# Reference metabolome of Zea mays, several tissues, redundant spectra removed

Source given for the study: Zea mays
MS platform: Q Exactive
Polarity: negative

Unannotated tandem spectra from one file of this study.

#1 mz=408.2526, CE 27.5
57.899 : 10
61.988 : 95
78.959 : 57
79.957 : 23
92.117 : 21
96.960 : 95
107.871 : 12
119.050 : 11
161.172 : 12
183.086 : 13
227.063 : 12
258.267 : 12
313.739 : 13
372.280 : 13
408.254 : 100

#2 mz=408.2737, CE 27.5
59.014 : 4
61.988 : 1
71.014 : 2
78.959 : 3
80.917 : 3
88.040 : 100
89.025 : 1
152.996 : 1
228.205 : 1
326.232 : 1
326.270 : 42
327.271 : 1
408.274 : 3

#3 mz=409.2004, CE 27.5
78.959 : 100
96.970 : 4
409.200 : 14

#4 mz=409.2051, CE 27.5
92.123 : 1
99.926 : 62
100.933 : 3
115.921 : 30
116.928 : 100
279.269 : 1
281.285 : 9
327.291 : 15
409.205 : 62

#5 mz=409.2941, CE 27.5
80.917 : 1
99.926 : 5
253.253 : 1
279.270 : 6
281.285 : 64
309.279 : 1
327.291 : 100
328.293 : 1
409.294 : 11

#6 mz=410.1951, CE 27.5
61.988 : 100
96.960 : 1

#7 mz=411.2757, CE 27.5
59.014 : 100

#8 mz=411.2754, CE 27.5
59.014 : 100

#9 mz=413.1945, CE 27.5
61.988 : 5
66.959 : 1
82.954 : 100

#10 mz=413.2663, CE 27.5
59.014 : 12
61.988 : 100
92.928 : 1
251.202 : 1

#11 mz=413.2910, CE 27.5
59.014 : 100

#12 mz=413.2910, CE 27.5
59.014 : 100

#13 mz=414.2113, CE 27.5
59.014 : 1
61.988 : 100
82.954 : 44
84.009 : 3
84.951 : 4
171.103 : 3
329.233 : 5
414.210 : 16

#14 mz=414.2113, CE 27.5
59.014 : 3
61.988 : 100
82.954 : 40
84.009 : 2
84.951 : 5
199.134 : 3
329.234 : 13
414.212 : 10

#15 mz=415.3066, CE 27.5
59.014 : 100

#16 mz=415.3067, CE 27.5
59.014 : 100

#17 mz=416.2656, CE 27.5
59.014 : 29
60.017 : 5
61.018 : 6
61.988 : 100

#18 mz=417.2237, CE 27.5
59.014 : 55
61.988 : 29
63.993 : 1
71.013 : 1
116.928 : 2
141.017 : 14
202.236 : 1
220.195 : 1
253.218 : 100
254.222 : 7
296.841 : 2
329.845 : 2
335.221 : 47
335.259 : 3
406.807 : 1

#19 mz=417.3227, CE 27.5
59.014 : 100

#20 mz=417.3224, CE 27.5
59.014 : 100

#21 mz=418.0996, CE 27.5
59.014 : 1
61.988 : 100
192.112 : 1

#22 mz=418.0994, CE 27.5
61.988 : 100

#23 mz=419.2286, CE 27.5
60.993 : 18
82.954 : 9
88.988 : 100
89.024 : 2
211.135 : 2
329.234 : 6

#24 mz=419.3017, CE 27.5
59.014 : 100
255.233 : 7

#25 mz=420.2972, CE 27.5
59.014 : 17
60.017 : 2
61.018 : 3
61.988 : 100

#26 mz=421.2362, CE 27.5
80.917 : 1
163.113 : 100
164.116 : 2
339.233 : 54
340.236 : 4

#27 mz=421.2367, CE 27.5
61.988 : 100
68.987 : 20
87.009 : 32
251.203 : 45
252.206 : 36
253.210 : 39
259.041 : 97

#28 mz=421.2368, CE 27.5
59.014 : 100
59.946 : 45
61.989 : 56
285.694 : 52
338.176 : 55

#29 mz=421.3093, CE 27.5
61.988 : 88
140.102 : 81
210.833 : 89
233.242 : 81
339.199 : 90
376.335 : 100

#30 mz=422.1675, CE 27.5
59.014 : 1
61.988 : 100

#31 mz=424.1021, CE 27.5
59.014 : 9
73.898 : 7
82.954 : 16
84.951 : 6
96.960 : 28
105.974 : 7
116.921 : 9
117.932 : 8
122.025 : 62
162.055 : 9
174.056 : 100
206.047 : 9
424.097 : 11

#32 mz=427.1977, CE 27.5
78.959 : 13
79.957 : 2
96.960 : 100
96.969 : 25
329.233 : 2

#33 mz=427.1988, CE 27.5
59.014 : 1
78.959 : 12
79.957 : 2
96.960 : 100
96.969 : 21
199.135 : 2
329.234 : 11
349.169 : 2
367.185 : 1
427.200 : 2

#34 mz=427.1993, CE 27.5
59.014 : 1
71.014 : 1
75.009 : 2
78.959 : 12
79.958 : 2
96.960 : 100
96.969 : 20
115.004 : 3
171.103 : 3
199.169 : 1
201.113 : 1
209.059 : 1
241.075 : 3
257.071 : 2
329.234 : 17
349.170 : 4
367.185 : 4
427.197 : 5

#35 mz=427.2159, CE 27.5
99.926 : 5
100.926 : 1
100.933 : 6
115.921 : 100
116.921 : 1
116.929 : 2
132.924 : 1

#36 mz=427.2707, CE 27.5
59.014 : 100
116.929 : 4
293.213 : 2

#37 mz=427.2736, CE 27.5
59.014 : 23
61.988 : 20
78.959 : 11
92.123 : 14
96.960 : 100
96.970 : 20
226.828 : 10
427.273 : 73

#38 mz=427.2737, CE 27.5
59.014 : 1
61.989 : 2
78.959 : 7
94.925 : 1
96.960 : 6
96.969 : 1
152.996 : 10
199.171 : 100
200.174 : 4
227.033 : 1
331.191 : 4
427.273 : 8

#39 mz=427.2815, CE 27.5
61.988 : 100

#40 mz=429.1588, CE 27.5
59.014 : 23
99.009 : 1
99.926 : 13
116.929 : 100
295.228 : 2
311.223 : 2

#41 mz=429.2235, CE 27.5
59.014 : 59
61.988 : 43
75.009 : 3
141.017 : 15
163.113 : 2
265.217 : 100
265.246 : 4
266.221 : 8
296.322 : 2
347.221 : 54
348.222 : 2

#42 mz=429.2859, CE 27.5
59.014 : 100

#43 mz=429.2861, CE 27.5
59.014 : 100

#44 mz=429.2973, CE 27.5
59.014 : 3
61.988 : 100
75.009 : 1
429.301 : 1

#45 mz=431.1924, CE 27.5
59.014 : 100

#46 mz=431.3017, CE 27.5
59.014 : 100
61.988 : 2
78.959 : 1

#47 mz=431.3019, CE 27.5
59.014 : 100

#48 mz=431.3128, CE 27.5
61.988 : 100

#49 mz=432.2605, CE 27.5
59.014 : 2
61.988 : 100
78.959 : 10
152.996 : 11
153.999 : 2

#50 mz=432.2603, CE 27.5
59.014 : 2
61.988 : 100
78.959 : 16
96.969 : 1
152.996 : 19
153.999 : 3

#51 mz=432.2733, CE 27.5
59.014 : 4
61.988 : 3
78.959 : 7
80.917 : 2
88.040 : 100
134.047 : 2
152.996 : 9
350.270 : 41
351.275 : 2
432.273 : 2

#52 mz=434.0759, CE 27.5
78.959 : 4
79.957 : 1
96.960 : 100

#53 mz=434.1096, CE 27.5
61.988 : 100

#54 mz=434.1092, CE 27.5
61.988 : 100

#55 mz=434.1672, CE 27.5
59.014 : 1
61.988 : 100
145.030 : 1

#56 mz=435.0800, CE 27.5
59.014 : 9
71.014 : 2
78.959 : 4
79.957 : 1
96.960 : 100
101.024 : 2
114.934 : 1
116.928 : 1
121.029 : 1
161.046 : 1
251.113 : 2
293.125 : 4

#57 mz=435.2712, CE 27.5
61.988 : 100
78.959 : 1
101.061 : 1
161.025 : 1

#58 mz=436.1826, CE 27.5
61.988 : 100

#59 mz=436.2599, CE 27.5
57.976 : 1
59.014 : 2
61.988 : 1
78.959 : 9
92.118 : 1
114.093 : 3
116.072 : 100
116.929 : 1
152.996 : 10
217.082 : 1
257.324 : 1
278.876 : 1
334.314 : 1
378.302 : 33
436.260 : 31

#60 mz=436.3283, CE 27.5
59.014 : 100
61.988 : 4
82.954 : 2
